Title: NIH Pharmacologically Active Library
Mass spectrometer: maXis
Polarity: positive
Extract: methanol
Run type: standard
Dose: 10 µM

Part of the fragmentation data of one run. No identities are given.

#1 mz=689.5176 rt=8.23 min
over 50%: [689.516]
4 to 15%: [63.063	82.049	122.095	129.987	207.026	210.007	221.084	223.062	226.052	226.940	228.039	233.165	235.211	239.100	239.135	250.973	269.013	281.052	285.020	294.285	302.160	349.680	355.057	356.107	357.061	359.069	360.050	362.032	384.384	420.968	432.089	434.799	671.364	686.436	686.985]

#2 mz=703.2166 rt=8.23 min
over 50%: [223.064	225.044	281.053	285.011	299.061	355.072	356.071	359.034]
15 to 50%: [149.044	207.029	224.062	239.094	265.027	267.001	268.001	268.983	283.050	286.010	300.066	301.057	341.022	342.016	357.064	429.081]
4 to 15%: [147.066	175.063	282.052	287.009	297.081	299.781	325.989	360.032	361.028	431.089	516.331	701.384]

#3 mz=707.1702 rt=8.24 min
over 50%: [707.170]
4 to 15%: [149.042	167.057	173.076	198.133	207.030	208.035	209.029	223.058	225.044	227.085	268.998	285.009	287.008	299.062	300.065	301.059	302.842	307.030	347.288	355.073	357.072	359.023	361.021	371.164	380.248	402.257	430.945	431.078	441.148	497.819	640.942	673.431	693.332	695.351	705.511]

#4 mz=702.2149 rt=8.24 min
over 50%: [225.043	281.053	299.065	355.070]
15 to 50%: [163.081	167.056	207.033	223.063	224.066	226.957	267.001	269.009	282.054	283.044	285.010	286.015	301.065	319.974	329.293	341.021	350.209	356.073	357.072	359.028	361.030	361.071	429.090	699.040	699.466]
4 to 15%: [60.940	147.064	200.933	209.037	228.999	360.030	410.300]

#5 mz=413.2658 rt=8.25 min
over 50%: [129.982	185.127	191.116	196.171	234.184	240.155	268.169	293.072	298.157	301.151	343.235	356.194	375.875	395.377	410.379	411.388]
15 to 50%: [115.960	119.086	121.101	123.118	189.015	189.034	197.109	198.082	250.067	296.212	301.127	311.296	312.238	324.328	325.340	326.274	341.162	353.278	354.206	411.309]

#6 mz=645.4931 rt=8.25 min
over 50%: [645.491]
4 to 15%: [147.114	161.054	193.997	213.111	226.099	236.061	248.129	260.089	261.153	282.280	291.113	300.188	312.332	347.176	347.214	359.240	371.164	371.267	372.176	418.310	441.290	457.287	488.278	491.176	563.399	597.430	600.328	619.413	635.441	637.334	641.947	642.429	642.924	642.959	643.444]

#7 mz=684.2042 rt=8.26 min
over 50%: [149.046	225.044	285.010	341.021	355.068	359.029]
15 to 50%: [147.067	150.045	167.058	207.033	208.037	221.087	223.066	226.045	227.030	239.095	267.001	268.001	268.994	281.048	286.008	299.064	300.060	301.068	324.985	342.014	343.002	356.069	357.072	358.066	360.030	383.134	400.993	420.993	429.087	681.480]

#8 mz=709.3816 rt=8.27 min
over 50%: [158.964	239.915	243.178	312.189	358.150	488.331	679.461	689.621	706.892	706.956	707.187	707.456	707.489	709.381]
15 to 50%: [147.005	258.167	288.152	288.730	327.310	376.856	399.957	417.333	447.302	451.230	515.325	555.368	592.072	605.357	634.383	643.393	646.330	650.054	695.334	705.586	706.488	707.149]

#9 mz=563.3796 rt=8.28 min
over 50%: [563.374]
15 to 50%: [561.388]
4 to 15%: [107.083	129.994	147.121	154.054	184.894	190.995	192.219	199.061	225.044	225.193	225.220	225.919	279.152	282.290	307.104	315.991	319.194	335.105	343.120	345.355	364.046	372.169	402.265	457.207	502.208	522.288	525.162	525.301	525.338	560.367	560.408	560.479	561.277	561.860]

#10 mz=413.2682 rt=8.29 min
over 50%: [147.118	176.952	186.095	309.256	410.376]
15 to 50%: [68.959	74.899	101.966	128.959	135.004	171.123	184.102	185.116	186.130	191.072	204.105	211.044	212.106	216.111	218.114	218.944	235.151	244.097	265.139	278.115	294.187	296.211	298.287	327.148	340.192	357.118	370.258	371.162	393.317	395.321	410.977]

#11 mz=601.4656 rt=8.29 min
over 50%: [601.458]
15 to 50%: [173.102	306.709	328.163	599.323]
4 to 15%: [59.943	98.991	106.064	148.114	158.969	201.170	247.154	259.021	288.929	308.979	329.192	329.962	343.234	372.675	397.032	420.061	443.014	468.217	473.387	482.419	506.395	517.353	526.334	535.281	555.832	557.429	585.445	598.880	599.413	599.443	599.860]

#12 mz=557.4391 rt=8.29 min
over 50%: [557.438]
4 to 15%: [128.870	129.989	133.084	138.092	150.061	166.094	196.991	199.117	216.925	223.089	227.036	265.172	273.030	303.813	304.121	305.177	312.294	318.281	323.028	333.212	345.365	357.239	371.159	390.701	436.354	442.231	443.264	475.246	497.308	521.305	550.869	554.384	555.380	555.841	555.888]

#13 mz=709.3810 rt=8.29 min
over 50%: [371.162	707.465]
15 to 50%: [117.090	129.980	133.080	158.964	249.167	256.006	257.939	267.075	285.170	311.297	331.040	393.218	394.676	427.255	435.273	458.198	514.236	532.870	555.368	563.077	617.398	662.427	670.453	672.413	682.135	695.455	706.484	706.967	707.127	707.780	709.377]

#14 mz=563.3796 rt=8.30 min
over 50%: [563.374]
15 to 50%: [282.273	310.314	525.306	561.385	561.393	561.534]
4 to 15%: [86.900	121.084	126.021	136.111	150.129	178.126	184.883	186.019	218.179	226.946	259.938	272.761	280.924	283.756	301.814	303.313	306.685	385.181	388.210	392.244	401.171	429.162	431.085	434.891	455.263	486.076	495.530	560.266	560.336]

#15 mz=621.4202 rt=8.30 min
over 50%: [621.414]
15 to 50%: [618.408	619.394	619.460]
4 to 15%: [129.065	161.016	163.076	230.133	257.265	266.288	271.149	283.056	290.037	299.068	309.221	310.026	311.296	340.358	392.130	435.198	441.273	463.209	477.335	487.310	492.274	513.063	519.226	533.806	560.695	562.374	563.365	572.786	575.896	608.205	612.512	618.440]

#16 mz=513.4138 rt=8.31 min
over 50%: [513.411]
15 to 50%: [336.815]
4 to 15%: [122.096	128.959	133.087	163.050	175.956	201.870	207.024	216.131	218.891	229.816	233.083	275.149	290.817	299.147	318.789	318.817	337.170	341.724	342.265	363.775	363.805	371.170	375.269	381.833	398.430	407.218	426.819	431.242	443.320	476.310	495.428	496.204	502.711	511.586]

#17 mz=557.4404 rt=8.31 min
over 50%: [557.443]
15 to 50%: [98.094	133.089	163.055	184.894	203.071	219.129	249.060	254.188	266.879	271.284	299.185	313.276	351.305	375.859	398.100	430.272	473.348	474.340	544.484	545.789	554.384	554.547	555.424	555.851]
4 to 15%: [67.902	228.265	232.958	277.091	282.056	416.130	441.219	554.838	554.868	555.348]

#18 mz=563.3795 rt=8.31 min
over 50%: [563.375]
15 to 50%: [302.067	561.362	561.400]
4 to 15%: [90.976	125.138	158.964	171.102	171.146	183.099	184.889	185.157	209.068	226.961	235.099	236.110	250.107	282.273	292.146	311.777	322.767	326.040	330.215	343.220	356.904	357.167	361.994	373.175	394.965	427.288	442.231	468.355	477.253	483.784	521.307	529.490]

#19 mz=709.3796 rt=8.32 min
over 50%: [144.078	153.075	156.069	158.964	174.062	184.897	215.120	224.131	230.003	237.301	248.213	355.195	357.152	378.817	387.383	413.268	416.098	460.788	487.200	506.381	534.402	549.273	584.391	595.412	634.177	634.563	636.891	663.401	700.466	705.627	706.537	706.664	707.135	707.468]

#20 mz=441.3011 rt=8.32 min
over 50%: [439.352]
15 to 50%: [113.069	119.088	122.091	125.071	131.083	147.118	158.967	160.073	169.031	175.153	176.076	177.145	189.028	214.146	217.036	228.180	233.077	246.192	280.077	284.290	288.263	296.177	296.736	310.170	311.222	311.282	314.217	315.210	345.003	353.232	396.236	423.306	438.227	439.309	439.315]

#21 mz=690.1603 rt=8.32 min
over 50%: [690.167]
15 to 50%: [149.046	171.097	188.077	225.041	254.883	272.202	278.839	300.066	302.060	343.016	344.023	357.064	360.028	361.030	362.027	420.000	430.094	431.084	479.368	510.501	572.482	576.321	686.446	686.939	687.482	687.703]
4 to 15%: [119.016	222.079	285.170	326.993	340.052	477.001	483.556	528.314	686.790]

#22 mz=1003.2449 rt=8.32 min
over 50%: [1003.245]
15 to 50%: [299.056	355.073]
4 to 15%: [139.079	184.889	207.027	224.095	227.955	252.879	265.957	268.981	298.074	341.029	344.279	356.067	359.027	362.030	370.902	373.094	381.118	429.075	430.094	433.113	437.306	440.229	447.129	456.466	472.759	483.351	504.101	548.359	610.411	626.910	676.419	685.471	806.436]

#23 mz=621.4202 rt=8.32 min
over 50%: [621.416]
15 to 50%: [317.117	618.388	619.386	619.414]
4 to 15%: [117.088	129.991	149.136	184.886	202.023	227.129	233.138	251.103	269.252	284.817	288.977	294.361	310.829	311.288	320.108	320.867	331.808	340.364	358.363	371.170	381.977	385.177	446.132	477.288	532.636	563.328	577.349	580.352	607.743	614.390	618.478]

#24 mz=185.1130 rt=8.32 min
over 50%: [153.842	155.067	156.057	156.075	169.081	170.082]
15 to 50%: [100.958	103.024	117.060	126.966	127.973	129.047	142.068	143.071	145.071	153.060	157.068	158.094	168.075	170.102	171.084	172.098	182.098]
4 to 15%: [128.049	172.840]

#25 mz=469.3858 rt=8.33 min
over 50%: [469.385]
4 to 15%: [107.853	120.076	121.106	152.949	186.090	197.976	221.114	223.062	231.088	236.104	265.963	267.038	279.897	294.180	305.932	307.170	312.847	325.009	341.161	347.247	353.158	385.197	389.164	395.194	397.294	401.231	403.239	406.030	429.174	442.252	456.759	466.303	467.378	467.524]

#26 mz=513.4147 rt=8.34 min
over 50%: [513.410]
15 to 50%: [83.049	152.148	208.884	248.944	249.240	269.811	316.816	426.811	494.520	511.350]
4 to 15%: [122.096	146.954	151.126	212.910	216.096	249.818	257.173	260.934	265.778	267.807	274.816	282.825	296.983	300.198	305.219	337.813	363.784	364.787	373.179	401.008	408.794	424.253	490.889	498.485	511.419]

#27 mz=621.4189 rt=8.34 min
over 50%: [621.417]
4 to 15%: [123.096	123.118	129.991	149.090	153.127	169.031	199.120	217.107	267.924	273.083	277.217	282.805	284.307	308.210	312.143	338.362	340.346	341.371	358.172	371.153	429.261	431.267	449.295	457.219	463.261	468.187	479.225	507.287	507.470	549.324	618.333	618.413	619.410	619.461	619.918]

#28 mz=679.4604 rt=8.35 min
over 50%: [679.457]
15 to 50%: [149.043	221.086	281.053	299.050	324.994	355.066	359.035	401.001	495.265	551.321	671.443	677.470]
4 to 15%: [45.967	84.069	95.086	167.054	181.095	190.097	202.872	223.056	266.993	278.976	292.990	322.099	327.068	338.342	338.857	341.017	346.835	371.167	429.091	439.210	466.294	493.972	575.376]

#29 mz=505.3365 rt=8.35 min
over 50%: [505.338]
15 to 50%: [503.308]
4 to 15%: [122.100	127.045	129.985	168.000	185.881	206.872	211.128	237.142	251.125	255.112	269.958	275.067	285.254	287.143	301.216	325.016	353.236	364.206	384.236	406.339	418.985	420.147	437.144	441.298	457.053	463.309	464.255	466.337	466.367	467.328	488.308	502.343	503.379	503.805]

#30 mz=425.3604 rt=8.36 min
over 50%: [423.328	425.358]
15 to 50%: [95.088	98.061	98.134	123.111	124.902	133.105	137.098	155.068	174.987	215.053	217.130	222.934	223.099	227.057	227.180	228.770	231.175	250.180	260.236	266.116	277.156	292.196	299.185	302.198	307.176	324.334	365.246	371.158	377.265	386.173	386.212	391.265	407.295	408.121]

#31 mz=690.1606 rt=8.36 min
over 50%: [690.157]
15 to 50%: [111.003	123.023	129.989	150.050	177.108	183.179	204.816	209.027	218.770	222.078	223.078	225.042	227.044	266.994	269.105	269.983	282.149	299.057	300.736	343.015	344.019	347.011	355.070	359.027	359.071	361.025	371.162	400.986	421.992	422.340	548.351	655.422	686.445	687.458	688.449]

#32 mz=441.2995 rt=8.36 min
over 50%: [109.105	116.986	135.117	140.142	140.892	156.007	159.135	185.883	186.095	186.122	190.014	196.109	218.187	230.160	237.095	241.106	279.218	282.279	293.017	293.204	311.292	314.171	337.220	370.223	371.175	372.240	374.163	380.243	381.241	393.261	393.340	405.199	438.797	439.324]
15 to 50%: [357.125	422.279]

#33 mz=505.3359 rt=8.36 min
over 50%: [505.337]
15 to 50%: [165.118	184.889	197.975	218.181	253.179	315.018	398.214	483.346	503.354]
4 to 15%: [128.949	132.985	203.176	220.114	239.304	240.185	252.831	252.882	290.973	297.136	318.195	321.848	325.759	331.166	339.058	349.252	376.237	399.248	419.168	421.222	465.295	467.339	475.280	478.958	487.143	503.451]

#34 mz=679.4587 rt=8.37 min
over 50%: [147.066	341.017	355.070	679.456]
15 to 50%: [97.068	106.904	118.123	149.044	188.104	197.119	207.032	223.072	225.045	239.100	243.050	251.062	267.000	270.014	288.138	296.924	299.062	346.872	357.765	359.029	418.983	429.087	489.060	491.351	495.268	546.891	648.713	663.482	676.479	677.435	677.478	677.806]

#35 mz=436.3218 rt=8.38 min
over 50%: [436.320]
15 to 50%: [380.257]
4 to 15%: [324.198	364.229	381.263	406.277	420.286	421.294]
up to 4%: [197.955	233.806	238.728	285.085	298.263	306.165	325.201	336.183	337.206	349.188	350.210	350.894	351.221	351.856	352.222	365.235	366.242	378.243	379.248	380.211	383.267	390.243	395.229	397.227	404.299	405.259	407.274	422.292]

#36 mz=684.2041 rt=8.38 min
over 50%: [221.086	225.044	341.017	359.029]
15 to 50%: [147.064	149.045	167.056	207.034	223.063	239.096	267.002	281.053	285.009	299.062	300.063	342.020	343.001	355.065	356.068	360.026	361.028	400.988	418.999	419.991	429.089	475.002]
4 to 15%: [209.031	223.085	226.045	282.056	287.009	301.059	357.066	430.085	495.275	681.464]

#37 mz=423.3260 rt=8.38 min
over 50%: [423.326]
15 to 50%: [407.293]
4 to 15%: [162.101	365.244	377.247	391.260	392.253	393.275	408.296	409.322]
up to 4%: [106.898	133.001	146.002	150.031	153.023	156.965	157.097	183.144	184.889	187.106	269.767	304.999	305.302	307.205	315.113	330.008	331.155	350.271	354.235	357.155	357.994	366.250	367.249	407.396	407.466	421.252]

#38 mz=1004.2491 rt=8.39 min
over 50%: [1004.243]
15 to 50%: [115.078	153.180]
4 to 15%: [147.962	155.105	300.249	313.201	324.987	329.050	345.199	346.983	355.068	358.060	371.095	373.099	419.000	437.205	470.722	471.746	522.318	539.339	540.371	551.346	632.893	685.438	721.661	737.412	779.376	830.083	862.809	879.546	949.441	969.667	989.879	1001.342	1002.676]

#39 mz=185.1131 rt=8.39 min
over 50%: [129.069	143.079	155.063	156.086	169.076	171.099]
15 to 50%: [93.107	98.962	103.058	106.856	114.954	116.973	126.965	130.068	141.081	144.094	146.094	157.074	158.095	158.954	160.095	170.086	170.094	172.077	173.125	185.110]
4 to 15%: [174.109]

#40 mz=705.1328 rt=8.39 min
over 50%: [109.102	195.096	227.036	244.940	313.205	367.162	369.771	403.754	436.373	437.355	495.258	512.584	530.464	563.373	613.328	625.389	661.453	675.956	678.080	686.475	701.450	703.443	703.483	705.135]
15 to 50%: [145.961	211.026	226.953	291.883	298.001	316.312	401.270	435.231	630.747	664.584	702.467	702.540]
